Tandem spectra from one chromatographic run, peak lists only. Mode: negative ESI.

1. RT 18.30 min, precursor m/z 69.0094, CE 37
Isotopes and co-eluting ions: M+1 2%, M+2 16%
<pre>
51.116, 16
53.613, 15
58.659, 17
66.148, 17
69.009, 100
</pre>

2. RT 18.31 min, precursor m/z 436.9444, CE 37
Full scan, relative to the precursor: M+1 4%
<pre>
66.895, 3
103.029, 3
126.905, 100
132.031, 18
204.105, 3
281.926, 23
303.907, 6
</pre>

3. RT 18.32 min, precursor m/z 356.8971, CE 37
<pre>
70.868, 4
72.688, 9
86.980, 5
126.905, 100
229.878, 5
330.548, 5
</pre>

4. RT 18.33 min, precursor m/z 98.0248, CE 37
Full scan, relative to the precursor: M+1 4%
<pre>
53.412, 3
65.356, 3
71.128, 18
98.025, 100
</pre>

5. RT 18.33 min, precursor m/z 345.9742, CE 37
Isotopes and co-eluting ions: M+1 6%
<pre>
64.329, 16
72.431, 21
72.434, 20
100.946, 100
149.480, 17
153.141, 18
182.931, 16
201.747, 18
229.479, 16
322.531, 18
</pre>

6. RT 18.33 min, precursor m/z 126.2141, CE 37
<pre>
55.357, 64
56.168, 67
60.542, 75
84.327, 71
99.925, 79
126.211, 100
</pre>

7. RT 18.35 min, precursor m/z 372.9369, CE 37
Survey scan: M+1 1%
<pre>
126.905, 100
</pre>

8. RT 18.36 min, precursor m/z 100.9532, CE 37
<pre>
84.951, 100
</pre>

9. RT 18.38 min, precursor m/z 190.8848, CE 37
<pre>
98.941, 2
174.890, 23
188.830, 2
190.885, 100
</pre>

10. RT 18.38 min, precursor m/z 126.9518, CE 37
<pre>
126.905, 100
</pre>

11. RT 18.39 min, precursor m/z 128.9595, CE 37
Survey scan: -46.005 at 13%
<pre>
51.142, 89
84.186, 100
</pre>

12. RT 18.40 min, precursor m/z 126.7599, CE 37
<pre>
126.905, 100
</pre>

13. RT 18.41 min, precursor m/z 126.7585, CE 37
<pre>
126.905, 100
127.050, 1
</pre>

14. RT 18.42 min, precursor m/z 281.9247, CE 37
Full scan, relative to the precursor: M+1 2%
<pre>
88.040, 6
126.905, 100
132.030, 31
281.925, 10
</pre>

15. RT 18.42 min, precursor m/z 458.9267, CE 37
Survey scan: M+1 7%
<pre>
126.905, 100
132.030, 21
154.012, 5
230.894, 4
281.926, 26
331.015, 50
375.123, 4
377.008, 4
424.409, 4
</pre>

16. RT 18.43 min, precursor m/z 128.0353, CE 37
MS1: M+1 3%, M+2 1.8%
<pre>
58.456, 9
77.074, 7
90.192, 7
99.939, 8
128.035, 100
</pre>

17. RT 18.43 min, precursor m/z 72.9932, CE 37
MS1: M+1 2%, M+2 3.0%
<pre>
72.322, 88
72.993, 100
</pre>

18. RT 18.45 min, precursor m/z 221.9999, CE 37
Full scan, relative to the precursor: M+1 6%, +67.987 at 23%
<pre>
71.014, 18
154.012, 100
222.000, 12
</pre>

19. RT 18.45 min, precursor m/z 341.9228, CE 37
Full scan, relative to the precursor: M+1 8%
<pre>
72.434, 3
126.905, 100
</pre>

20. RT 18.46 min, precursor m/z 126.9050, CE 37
<pre>
126.905, 100
127.050, 1
</pre>

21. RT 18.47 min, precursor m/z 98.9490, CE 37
<pre>
82.954, 4
98.949, 100
</pre>

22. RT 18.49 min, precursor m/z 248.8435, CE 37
<pre>
98.949, 100
112.986, 4
126.905, 12
248.844, 16
</pre>

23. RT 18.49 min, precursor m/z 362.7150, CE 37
<pre>
52.142, 8
112.506, 9
115.373, 9
123.597, 8
126.905, 69
130.417, 8
154.012, 8
157.669, 8
362.716, 100
</pre>

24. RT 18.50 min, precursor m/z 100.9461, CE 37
<pre>
84.951, 4
100.946, 100
</pre>

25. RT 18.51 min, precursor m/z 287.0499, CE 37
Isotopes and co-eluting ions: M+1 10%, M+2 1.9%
<pre>
88.040, 14
115.004, 3
132.030, 100
287.050, 4
</pre>

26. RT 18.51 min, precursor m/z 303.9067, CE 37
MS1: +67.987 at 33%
<pre>
126.905, 100
168.028, 4
</pre>

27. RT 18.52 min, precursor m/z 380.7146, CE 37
<pre>
126.905, 100
380.715, 12
</pre>

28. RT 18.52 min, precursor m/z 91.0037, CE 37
<pre>
55.956, 92
65.159, 91
73.087, 100
</pre>

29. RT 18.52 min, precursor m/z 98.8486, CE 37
<pre>
82.954, 100
</pre>

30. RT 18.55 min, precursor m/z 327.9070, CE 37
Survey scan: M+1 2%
<pre>
126.905, 100
</pre>

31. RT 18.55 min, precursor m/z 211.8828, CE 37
<pre>
61.988, 6
76.097, 3
126.905, 100
154.012, 8
</pre>

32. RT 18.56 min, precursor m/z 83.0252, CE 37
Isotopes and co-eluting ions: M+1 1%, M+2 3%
<pre>
56.409, 6
56.875, 7
59.838, 6
72.664, 11
83.025, 100
</pre>

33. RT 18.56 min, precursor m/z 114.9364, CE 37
<pre>
52.342, 3
55.400, 3
62.079, 4
64.335, 4
65.859, 4
72.661, 7
74.333, 3
98.920, 3
114.936, 100
</pre>

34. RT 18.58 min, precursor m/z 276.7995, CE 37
<pre>
126.905, 100
276.800, 81
</pre>

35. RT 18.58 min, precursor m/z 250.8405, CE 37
<pre>
100.946, 100
126.905, 11
250.840, 14
</pre>

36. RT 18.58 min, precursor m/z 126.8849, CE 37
<pre>
126.905, 100
127.049, 1
</pre>

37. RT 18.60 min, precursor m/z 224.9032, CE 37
<pre>
126.905, 100
</pre>

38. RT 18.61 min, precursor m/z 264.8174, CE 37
<pre>
78.070, 3
98.949, 100
126.905, 46
264.818, 6
</pre>

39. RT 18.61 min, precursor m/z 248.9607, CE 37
<pre>
98.949, 100
112.986, 7
126.905, 11
</pre>

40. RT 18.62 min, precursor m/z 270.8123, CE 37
<pre>
126.905, 100
</pre>

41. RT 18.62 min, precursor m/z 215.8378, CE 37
<pre>
66.986, 2
69.971, 2
126.905, 53
215.838, 100
</pre>

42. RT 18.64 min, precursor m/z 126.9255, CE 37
<pre>
126.905, 100
</pre>

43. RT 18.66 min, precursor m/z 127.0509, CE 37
<pre>
126.905, 100
</pre>

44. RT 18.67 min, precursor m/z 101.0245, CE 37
<pre>
84.951, 100
</pre>

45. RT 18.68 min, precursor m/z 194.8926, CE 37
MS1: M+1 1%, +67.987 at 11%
<pre>
126.905, 100
194.893, 4
</pre>

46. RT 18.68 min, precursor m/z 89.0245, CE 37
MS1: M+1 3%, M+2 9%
<pre>
89.024, 100
</pre>

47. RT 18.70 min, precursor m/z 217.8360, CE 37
<pre>
71.262, 22
75.535, 5
124.294, 5
126.905, 46
217.836, 100
</pre>

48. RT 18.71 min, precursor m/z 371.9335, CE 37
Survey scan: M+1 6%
<pre>
126.905, 100
</pre>

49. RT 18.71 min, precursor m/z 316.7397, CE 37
<pre>
51.440, 5
64.596, 4
71.228, 30
102.170, 5
110.642, 5
112.986, 42
114.228, 6
126.905, 27
268.547, 5
316.739, 100
</pre>

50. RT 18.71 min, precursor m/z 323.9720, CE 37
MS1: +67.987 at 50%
<pre>
65.781, 4
88.300, 5
126.905, 100
152.780, 5
197.261, 5
251.952, 8
</pre>

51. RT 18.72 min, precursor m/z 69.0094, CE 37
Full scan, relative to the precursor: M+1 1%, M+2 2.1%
<pre>
64.457, 20
65.398, 19
69.009, 100
</pre>

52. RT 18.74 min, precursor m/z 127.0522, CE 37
<pre>
126.905, 100
</pre>

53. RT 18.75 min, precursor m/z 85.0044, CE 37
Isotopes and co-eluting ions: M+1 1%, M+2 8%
<pre>
56.329, 5
57.993, 8
65.692, 5
72.618, 8
76.158, 6
85.004, 100
</pre>

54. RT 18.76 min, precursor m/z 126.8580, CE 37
<pre>
126.905, 100
127.048, 1
</pre>

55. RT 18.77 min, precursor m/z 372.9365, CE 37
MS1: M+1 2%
<pre>
72.414, 4
126.905, 100
</pre>

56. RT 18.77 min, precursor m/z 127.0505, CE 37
<pre>
126.905, 100
127.049, 1
</pre>

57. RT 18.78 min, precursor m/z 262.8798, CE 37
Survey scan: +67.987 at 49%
<pre>
55.178, 10
71.297, 49
97.389, 10
126.905, 100
146.420, 9
194.893, 44
</pre>

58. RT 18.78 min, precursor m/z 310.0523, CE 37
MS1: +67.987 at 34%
<pre>
55.132, 22
56.090, 22
73.624, 23
74.719, 26
102.056, 100
109.698, 24
126.905, 37
135.570, 25
170.044, 91
</pre>

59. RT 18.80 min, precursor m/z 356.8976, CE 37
<pre>
50.173, 9
51.003, 8
72.347, 13
115.521, 8
126.905, 100
226.034, 7
248.342, 7
</pre>

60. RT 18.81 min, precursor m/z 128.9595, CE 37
<pre>
72.416, 100
92.840, 43
104.048, 58
112.566, 39
</pre>

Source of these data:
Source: Mus musculus
Mass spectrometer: Thermo Q Exactive Plus Orbitrap
Material: primary hepatocytes
Time: 60 min after glutamine
Genotype: wild type
Treatment: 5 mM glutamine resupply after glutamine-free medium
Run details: chromatography: Other; HILICpak VT50 2D column (150 mm x 2.0 mm, 5 µm particle size, Shodex, Japan)
Data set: GLS2KO vs WT mouse hepatocytes
